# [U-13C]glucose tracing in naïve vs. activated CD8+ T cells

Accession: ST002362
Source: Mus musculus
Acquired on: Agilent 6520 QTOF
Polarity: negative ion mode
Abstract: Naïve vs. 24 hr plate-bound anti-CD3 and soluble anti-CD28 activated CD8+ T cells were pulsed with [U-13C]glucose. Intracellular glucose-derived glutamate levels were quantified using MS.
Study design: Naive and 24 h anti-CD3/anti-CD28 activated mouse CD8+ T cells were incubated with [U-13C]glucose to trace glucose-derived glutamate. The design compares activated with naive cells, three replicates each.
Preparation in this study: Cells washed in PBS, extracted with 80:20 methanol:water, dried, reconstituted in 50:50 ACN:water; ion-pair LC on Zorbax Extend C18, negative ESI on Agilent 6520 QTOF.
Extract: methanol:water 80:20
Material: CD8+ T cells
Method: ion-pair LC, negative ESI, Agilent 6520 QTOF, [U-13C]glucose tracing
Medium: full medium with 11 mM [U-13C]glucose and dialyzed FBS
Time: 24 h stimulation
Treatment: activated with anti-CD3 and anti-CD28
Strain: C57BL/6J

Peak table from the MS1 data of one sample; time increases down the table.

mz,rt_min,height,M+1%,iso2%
238.859,9.65,2.1e3,-,-
240.855,9.70,1.3e3,-,-
162.838,9.77,3.7e3,-,-
240.910,9.77,1.7e3,-,-
238.859,9.82,2.0e3,-,-
240.908,9.82,1.5e3,-,-
164.938,9.86,1.6e3,-,-
240.909,9.86,1.7e3,-,-
238.861,9.91,1.6e3,-,-
238.858,9.93,1.6e3,-,-
164.940,10.00,1.3e3,-,-
238.861,10.06,1.3e3,-,-
554.979,10.07,1.3e3,-,-
564.922,10.07,1.2e3,-,-
238.858,10.10,1.7e3,-,-
164.938,10.12,1.4e3,-,-
238.859,10.14,1.6e3,-,-
230.956,10.14,1.3e3,-,-
226.977,10.17,1.3e3,-,-
178.982,10.21,1.4e3,-,-
242.942,10.22,1.6e3,-,-
164.942,10.23,1.4e3,-,-
226.975,10.26,1.4e3,-,-
206.972,10.26,1.3e3,-,-
240.909,10.31,1.4e3,-,-
69.068,10.32,1.4e3,-,-
230.957,10.34,1.3e3,-,-
230.955,10.36,1.5e3,-,-
240.909,10.41,1.4e3,-,-
69.069,10.45,1.5e3,-,-
226.977,10.52,1.4e3,-,-
164.939,10.52,1.3e3,-,-
256.954,10.54,1.8e3,-,-
154.973,10.55,1.8e3,-,-
206.972,10.55,3.6e3,-,-
230.956,10.56,2.1e3,-,-
164.942,10.59,1.3e3,-,-
164.937,10.60,1.5e3,-,-
69.068,10.67,1.3e3,-,-
240.909,10.70,2.0e3,-,-
240.855,10.72,1.2e3,-,-
554.977,10.77,1.2e3,48,-
242.943,10.77,1.9e3,-,-
320.887,10.80,1.2e3,-,-
164.938,10.81,1.7e3,-,-
304.914,10.81,1.4e3,-,-
238.861,10.82,1.9e3,-,-
164.940,10.88,1.5e3,-,-
240.907,10.92,1.7e3,-,-
164.944,10.97,1.4e3,-,-
